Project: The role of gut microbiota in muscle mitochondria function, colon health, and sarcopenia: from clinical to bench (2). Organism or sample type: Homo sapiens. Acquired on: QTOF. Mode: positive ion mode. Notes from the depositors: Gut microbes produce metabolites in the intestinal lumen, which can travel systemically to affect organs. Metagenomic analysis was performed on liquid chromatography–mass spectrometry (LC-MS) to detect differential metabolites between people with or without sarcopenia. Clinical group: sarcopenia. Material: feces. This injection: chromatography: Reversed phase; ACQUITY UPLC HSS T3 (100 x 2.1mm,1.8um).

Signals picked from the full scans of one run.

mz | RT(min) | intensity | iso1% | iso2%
347.124 | 3.37 | 9.0e2 | - | -
279.170 | 3.37 | 8.0e2 | - | -
332.220 | 3.37 | 4.5e2 | - | -
286.249 | 3.38 | 3.9e2 | - | -
346.212 | 3.38 | 3.4e2 | - | -
459.279 | 3.39 | 7.7e2 | - | -
490.285 | 3.39 | 6.9e2 | - | -
69.995 | 3.39 | 3.4e2 | - | -
126.999 | 3.39 | 2.8e2 | - | -
507.255 | 3.42 | 1.1e3 | - | -
115.076 | 3.42 | 4.3e2 | - | -
269.137 | 3.44 | 5.6e2 | - | -
334.238 | 3.45 | 1.0e3 | - | -
309.130 | 3.45 | 2.7e2 | - | -
232.154 | 3.46 | 9.8e2 | - | -
254.137 | 3.46 | 7.4e2 | - | -
604.352 | 3.46 | 5.7e2 | - | -
214.144 | 3.46 | 4.4e2 | - | -
609.308 | 3.46 | 4.0e2 | - | -
581.255 | 3.47 | 1.1e3 | - | -
543.299 | 3.47 | 4.6e2 | - | -
130.159 | 3.47 | 3.8e2 | - | -
516.300 | 3.47 | 9.6e2 | - | -
385.353 | 3.47 | 5.9e2 | - | -
521.255 | 3.47 | 5.6e2 | - | -
338.967 | 3.47 | 4.4e2 | - | -
323.147 | 3.47 | 3.4e2 | - | -
184.096 | 3.48 | 4.4e2 | - | -
362.196 | 3.49 | 9.6e2 | - | -
265.105 | 3.49 | 8.6e2 | - | -
74.932 | 3.49 | 3.4e2 | - | -
267.164 | 3.49 | 3.3e2 | - | -
283.115 | 3.50 | 4.6e2 | - | -
211.094 | 3.50 | 3.7e2 | - | -
144.081 | 3.51 | 3.2e2 | - | -
534.310 | 3.52 | 4.5e2 | - | -
503.304 | 3.52 | 3.8e2 | - | -
539.266 | 3.52 | 3.6e2 | - | -
191.107 | 3.52 | 8.8e2 | - | -
121.101 | 3.52 | 7.4e2 | - | -
170.118 | 3.52 | 6.3e2 | - | -
472.279 | 3.52 | 6.2e2 | - | -
262.144 | 3.52 | 4.5e2 | - | -
215.175 | 3.53 | 1.2e3 | - | -
146.060 | 3.53 | 9.1e2 | - | -
104.993 | 3.53 | 6.7e2 | - | -
237.157 | 3.53 | 6.2e2 | - | -
163.112 | 3.53 | 3.4e2 | - | -
169.085 | 3.53 | 3.1e2 | - | -
337.161 | 3.53 | 3.0e2 | - | -
239.089 | 3.54 | 4.4e2 | - | -
131.085 | 3.54 | 3.9e2 | - | -
225.111 | 3.55 | 1.0e3 | - | -
547.337 | 3.55 | 7.5e2 | - | -
149.096 | 3.55 | 4.8e2 | - | -
648.378 | 3.56 | 5.7e2 | - | -
95.049 | 3.56 | 5.7e2 | - | -
193.122 | 3.56 | 4.1e2 | - | -
253.146 | 3.57 | 9.9e2 | - | -
345.141 | 3.57 | 5.7e2 | - | -
496.242 | 3.57 | 4.4e2 | - | -
195.102 | 3.57 | 3.7e2 | - | -
136.923 | 3.57 | 2.8e2 | - | -
334.237 | 3.57 | 1.1e3 | - | -
306.181 | 3.57 | 9.5e2 | - | -
141.091 | 3.57 | 4.8e2 | - | -
313.198 | 3.57 | 4.4e2 | - | -
153.091 | 3.57 | 4.4e2 | - | -
502.289 | 3.57 | 4.0e2 | - | -
253.105 | 3.57 | 4.0e2 | - | -
181.086 | 3.57 | 2.8e2 | - | -
165.091 | 3.59 | 8.3e2 | - | -
319.128 | 3.59 | 5.9e2 | - | -
305.150 | 3.59 | 4.8e2 | - | -
267.160 | 3.59 | 4.5e2 | - | -
167.106 | 3.60 | 1.3e3 | - | -
151.075 | 3.60 | 3.7e2 | - | -
69.994 | 3.60 | 3.5e2 | - | -
560.326 | 3.61 | 1.3e3 | - | -
565.282 | 3.61 | 6.6e2 | - | -
453.343 | 3.62 | 1.1e3 | - | -
475.325 | 3.62 | 5.8e2 | - | -
74.932 | 3.62 | 3.0e2 | - | -
67.054 | 3.62 | 2.8e2 | - | -
137.096 | 3.62 | 2.8e2 | - | -
169.122 | 3.62 | 3.1e2 | - | -
236.148 | 3.62 | 2.9e2 | - | -
262.981 | 3.63 | 5.2e2 | - | -
111.044 | 3.64 | 4.5e2 | - | -
255.122 | 3.64 | 3.6e2 | - | -
213.112 | 3.64 | 3.3e2 | - | -
400.188 | 3.65 | 1.1e3 | 26 | -
87.044 | 3.65 | 8.7e2 | - | -
360.228 | 3.65 | 7.1e2 | - | -
107.967 | 3.65 | 3.3e2 | - | -
211.095 | 3.65 | 2.8e2 | - | -
279.120 | 3.66 | 9.0e2 | - | -
241.105 | 3.66 | 7.3e2 | - | -
325.174 | 3.66 | 6.3e2 | - | -
283.153 | 3.66 | 5.6e2 | - | -
692.404 | 3.66 | 5.5e2 | - | -
347.157 | 3.66 | 4.8e2 | - | -
209.080 | 3.66 | 4.2e2 | - | -
139.075 | 3.66 | 3.8e2 | - | -
77.039 | 3.66 | 3.2e2 | - | -
215.127 | 3.66 | 2.5e2 | - | -
138.092 | 3.67 | 8.8e2 | - | -
164.071 | 3.67 | 5.6e2 | - | -
210.111 | 3.67 | 4.0e2 | - | -
156.102 | 3.67 | 1.2e3 | - | -
345.142 | 3.67 | 1.2e3 | - | -
182.081 | 3.67 | 1.0e3 | - | -
205.122 | 3.67 | 5.1e2 | - | -
71.953 | 3.67 | 4.6e2 | - | -
250.180 | 3.67 | 4.6e2 | - | -
157.974 | 3.68 | 3.6e2 | - | -
669.307 | 3.69 | 1.2e3 | - | -
308.112 | 3.69 | 5.9e2 | - | -
338.163 | 3.69 | 4.1e2 | - | -
207.100 | 3.71 | 6.9e2 | - | -
125.059 | 3.71 | 2.5e2 | - | -
604.352 | 3.72 | 1.2e3 | - | -
609.307 | 3.72 | 6.3e2 | - | -
337.170 | 3.72 | 5.9e2 | - | -
186.113 | 3.72 | 5.0e2 | - | -
323.191 | 3.72 | 4.9e2 | - | -
561.352 | 3.72 | 3.5e2 | - | -
125.025 | 3.72 | 2.5e2 | - | -
174.113 | 3.73 | 5.8e2 | - | -
71.050 | 3.73 | 3.9e2 | - | -
323.147 | 3.73 | 3.3e2 | - | -
131.950 | 3.73 | 2.8e2 | - | -
225.148 | 3.75 | 8.1e2 | - | -
736.430 | 3.75 | 3.7e2 | - | -
347.203 | 3.75 | 2.9e2 | - | -
454.755 | 3.76 | 6.0e2 | - | -
95.086 | 3.76 | 5.9e2 | - | -
886.517 | 3.76 | 3.9e2 | - | -
137.060 | 3.76 | 3.6e2 | - | -
149.096 | 3.76 | 3.4e2 | - | -
130.159 | 3.76 | 3.1e2 | - | -
259.939 | 3.76 | 2.4e2 | - | -
333.131 | 3.77 | 9.0e2 | - | -
109.065 | 3.77 | 6.0e2 | - | -
452.276 | 3.77 | 5.6e2 | - | -
335.147 | 3.77 | 3.4e2 | - | -
713.333 | 3.78 | 8.3e2 | - | -
311.147 | 3.78 | 6.5e2 | - | -
349.184 | 3.78 | 6.1e2 | - | -
81.033 | 3.78 | 4.4e2 | - | -
215.127 | 3.78 | 2.6e2 | - | -
357.698 | 3.79 | 7.4e2 | - | -
360.176 | 3.79 | 6.5e2 | - | -
226.144 | 3.79 | 4.0e2 | - | -
195.102 | 3.79 | 2.8e2 | - | -
251.175 | 3.80 | 1.3e3 | - | -
109.101 | 3.80 | 5.8e2 | - | -
266.139 | 3.80 | 3.0e2 | - | -
265.142 | 3.81 | 5.8e2 | - | -
177.948 | 3.81 | 4.1e2 | - | -
71.953 | 3.81 | 3.9e2 | - | -
194.116 | 3.81 | 3.6e2 | - | -
107.049 | 3.81 | 3.5e2 | - | -
89.060 | 3.81 | 3.0e2 | - | -
653.334 | 3.81 | 4.5e2 | - | -
648.378 | 3.82 | 8.9e2 | - | -
673.339 | 3.82 | 8.0e2 | - | -
337.701 | 3.82 | 6.8e2 | - | -
930.544 | 3.82 | 5.7e2 | - | -
329.186 | 3.82 | 4.7e2 | - | -
107.967 | 3.82 | 4.4e2 | - | -
465.778 | 3.82 | 4.3e2 | - | -
199.095 | 3.82 | 3.6e2 | - | -
935.499 | 3.82 | 3.0e2 | - | -
340.178 | 3.83 | 6.3e2 | - | -
479.246 | 3.83 | 5.3e2 | - | -
468.255 | 3.83 | 2.8e2 | - | -
415.183 | 3.84 | 6.0e2 | - | -
74.932 | 3.84 | 3.4e2 | - | -
111.080 | 3.84 | 3.1e2 | - | -
191.107 | 3.84 | 3.0e2 | - | -
113.060 | 3.85 | 8.0e2 | - | -
223.132 | 3.86 | 1.2e3 | - | -
172.134 | 3.86 | 5.8e2 | - | -
379.711 | 3.87 | 1.2e3 | 48 | -
377.233 | 3.87 | 8.8e2 | - | -
382.190 | 3.87 | 6.5e2 | - | -
181.105 | 3.87 | 5.8e2 | - | -
371.198 | 3.87 | 4.3e2 | - | -
121.102 | 3.87 | 2.6e2 | - | -
221.116 | 3.88 | 9.8e2 | - | -
974.569 | 3.88 | 7.7e2 | - | -
127.075 | 3.88 | 5.2e2 | - | -
182.112 | 3.88 | 4.6e2 | - | -
307.100 | 3.88 | 2.8e2 | - | -
169.123 | 3.88 | 2.7e2 | - | -
501.259 | 3.89 | 7.8e2 | - | -
487.790 | 3.89 | 6.0e2 | - | -
183.138 | 3.89 | 5.1e2 | - | -
506.769 | 3.89 | 4.9e2 | - | -
